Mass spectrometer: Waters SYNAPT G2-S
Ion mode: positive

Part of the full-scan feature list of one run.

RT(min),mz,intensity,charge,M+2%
16.29,820.737,1.8e6,1,-
16.29,943.714,1.2e6,1,19
16.29,927.741,1.1e6,1,20
16.29,948.800,5.7e5,1,-
16.29,825.693,3.8e5,1,-
16.29,903.740,3.6e5,1,-
16.29,919.713,3.4e5,1,-
16.29,841.668,2.9e5,1,-
16.29,906.761,2.7e5,1,-
16.29,882.762,1.6e5,-,-
16.29,649.518,1.2e5,1,30
16.29,623.503,1.1e5,1,-
16.29,969.730,8.7e4,1,-
16.29,953.756,7.8e4,1,-
16.29,910.784,5.0e4,1,-
16.29,932.775,2.5e4,-,-
16.34,782.723,6.7e5,1,11
16.34,787.678,2.0e5,1,12
16.34,803.651,1.4e5,1,18
16.34,625.519,3.8e4,1,-
16.40,808.738,2.4e6,1,-
16.40,834.752,1.4e6,1,-
16.40,813.693,7.2e5,1,-
16.40,829.667,5.1e5,1,16
16.40,839.709,4.9e5,1,-
16.40,855.683,3.8e5,1,-
16.40,865.726,1.5e5,1,-
16.40,886.785,1.2e5,1,-
16.40,881.699,1.1e5,1,-
16.40,562.490,4.9e4,-,-
16.40,299.258,4.6e4,1,-
16.40,587.503,3.9e4,-,-
16.40,891.739,3.5e4,-,-
16.40,907.714,3.3e4,-,-
16.40,589.591,3.2e4,-,-
16.40,993.869,1.7e4,1,-
16.47,796.737,1.0e6,1,10
16.47,860.768,5.1e5,1,-
16.47,801.692,2.7e5,1,12
16.47,524.475,2.1e5,-,-
16.47,817.667,2.0e5,1,16
16.47,563.574,2.7e4,-,-
16.52,874.784,1.5e7,1,29
16.52,848.770,5.6e6,1,-
16.52,601.520,5.0e6,1,24
16.52,575.503,4.9e6,1,-
16.52,879.741,4.0e6,1,11
16.52,577.518,3.5e6,-,-
16.52,895.714,2.8e6,1,18
16.52,549.487,1.5e6,1,-
16.52,857.758,9.2e5,1,13
16.52,853.724,8.8e5,1,-
16.52,869.698,6.9e5,-,-
16.52,263.237,7.0e4,-,-
16.52,1033.860,4.5e4,1,25
16.52,245.226,3.0e4,-,-
16.57,900.800,3.8e6,1,14
16.57,822.753,2.4e6,1,-
16.57,905.756,6.3e5,1,-
16.57,921.730,5.8e5,1,18
16.57,827.709,4.1e5,1,-
16.57,843.683,3.4e5,1,-
16.57,883.772,2.8e5,1,14
16.57,313.273,1.6e5,1,-
16.57,627.534,6.9e4,1,-
16.63,926.816,2.7e5,1,-
16.63,950.816,1.5e5,1,-
16.68,836.769,2.6e6,1,-
16.68,862.785,1.6e6,1,-
16.68,537.488,1.5e6,1,4
16.68,810.753,1.3e6,1,11
16.68,563.502,1.1e6,1,-
16.68,841.724,8.9e5,1,-
16.68,857.699,7.2e5,1,-
16.68,867.740,4.6e5,1,-
16.68,815.708,4.2e5,1,12
16.68,888.800,3.8e5,1,-
16.68,883.714,3.4e5,1,-
16.68,831.682,2.8e5,1,17
16.68,589.518,1.9e5,1,-
16.68,369.351,1.9e5,1,-
16.68,893.756,1.1e5,1,-
16.68,909.729,8.9e4,1,-
16.68,931.771,7.5e4,-,-
16.68,948.749,4.2e4,-,-
16.68,327.289,3.1e4,-,-
16.68,577.589,1.8e4,1,-
16.68,615.534,1.8e4,-,-
16.73,914.816,3.5e4,1,-
16.78,339.289,1.3e5,1,-
16.83,876.801,1.5e7,1,20
16.83,577.519,7.1e6,1,-
16.83,603.534,6.6e6,1,-
16.83,902.816,4.8e6,1,14
16.83,850.785,4.0e6,1,-
16.83,881.756,3.6e6,1,11
16.83,551.503,2.6e6,1,5
16.83,897.730,2.5e6,1,17
16.83,824.768,1.4e6,1,11
16.83,907.771,8.1e5,1,-
16.83,855.741,7.1e5,1,-
16.83,923.745,6.4e5,1,18
16.83,871.714,5.4e5,1,-
16.83,829.723,2.2e5,1,-
16.83,845.698,1.7e5,1,19
16.83,885.787,1.1e5,-,-
16.83,629.549,9.3e4,1,-
16.83,265.253,5.9e4,-,-
16.83,960.824,3.1e4,-,-
16.83,653.569,3.0e4,-,-
16.83,247.242,2.3e4,-,-
16.88,928.832,2.4e5,1,-
16.88,933.786,6.6e4,1,-
16.88,949.759,5.8e4,1,-
16.88,341.304,3.5e4,-,-
16.88,591.606,3.1e4,-,-
16.96,864.800,1.5e6,1,-
16.96,838.784,9.8e5,1,11
16.96,565.517,8.4e5,1,5
16.96,890.815,6.4e5,1,-
16.96,869.755,4.7e5,1,-
16.96,591.534,3.9e5,1,-
16.96,843.739,3.6e5,1,13
16.96,885.729,3.4e5,1,-
16.96,369.351,3.2e5,1,-
16.96,859.713,2.7e5,1,-
16.96,895.771,2.0e5,1,-
16.96,911.745,1.6e5,1,-
16.96,617.550,4.5e4,1,-
16.96,954.847,2.4e4,1,-
17.01,916.831,9.9e4,1,-
17.01,563.539,5.4e4,1,-
17.01,537.525,2.0e4,-,-
17.06,631.565,3.8e5,1,-
17.11,878.816,2.1e6,1,14
17.11,904.831,1.9e6,1,13
17.11,605.550,1.2e6,1,-
17.11,579.534,1.2e6,1,5
17.11,852.801,1.0e6,1,12
17.11,883.771,6.9e5,1,-
17.11,909.787,6.0e5,1,13
17.11,899.746,5.3e5,1,-
17.11,930.848,4.2e5,1,-
17.11,857.755,3.9e5,1,13
17.11,873.729,2.8e5,1,18
17.11,926.764,2.6e5,-,-
17.11,935.803,1.2e5,-,-
17.11,951.776,9.2e4,1,-
17.11,902.753,2.8e4,1,-
17.11,551.539,1.9e4,1,-
17.16,956.863,4.3e4,1,-
17.16,577.555,2.0e4,1,-
17.16,977.793,1.8e4,-,-
17.16,961.822,1.8e4,-,-
17.21,892.831,3.3e5,1,-
17.21,866.815,3.2e5,1,-
17.21,593.549,1.5e5,1,8
17.21,871.770,1.5e5,1,20
17.21,897.786,1.5e5,1,-
17.21,913.761,1.2e5,1,-
17.21,887.744,1.1e5,1,-
17.21,619.565,6.4e4,1,-
17.26,918.848,1.8e5,1,-
17.26,923.802,7.6e4,1,-
17.26,939.777,6.6e4,1,-
17.26,565.555,5.9e4,1,-
17.26,944.862,4.5e4,-,-
17.26,589.554,3.0e4,-,-
17.26,617.586,2.3e4,-,-
17.31,591.570,6.5e4,1,-
17.31,647.596,5.9e4,1,-
17.36,906.847,6.3e5,1,-
17.36,880.831,6.2e5,1,14
17.36,607.565,3.9e5,1,-
17.36,932.863,3.7e5,1,-
17.36,885.785,2.6e5,1,16
17.36,911.802,2.5e5,1,-
17.36,927.777,2.2e5,1,-
17.36,901.760,2.0e5,1,-
17.36,633.580,1.6e5,1,-
17.36,937.818,1.2e5,1,-
17.36,953.793,1.1e5,1,-
17.36,958.878,9.5e4,1,-
17.36,659.596,4.1e4,1,-
17.36,963.832,3.4e4,1,-
17.36,979.807,3.3e4,1,-
17.36,579.569,2.2e4,-,-
17.44,984.894,1.9e4,-,-
17.49,920.862,5.1e5,1,-
17.49,894.847,2.4e5,1,-
17.49,925.818,2.0e5,1,-
17.49,941.792,1.8e5,1,-
17.49,899.800,1.1e5,-,-
17.49,621.581,9.4e4,1,-
17.49,915.776,9.1e4,-,-
17.54,946.878,2.8e5,1,-
17.54,675.627,1.5e5,-,-
17.54,951.834,9.8e4,1,-
17.54,967.808,8.8e4,1,-
17.54,593.586,4.1e4,1,-
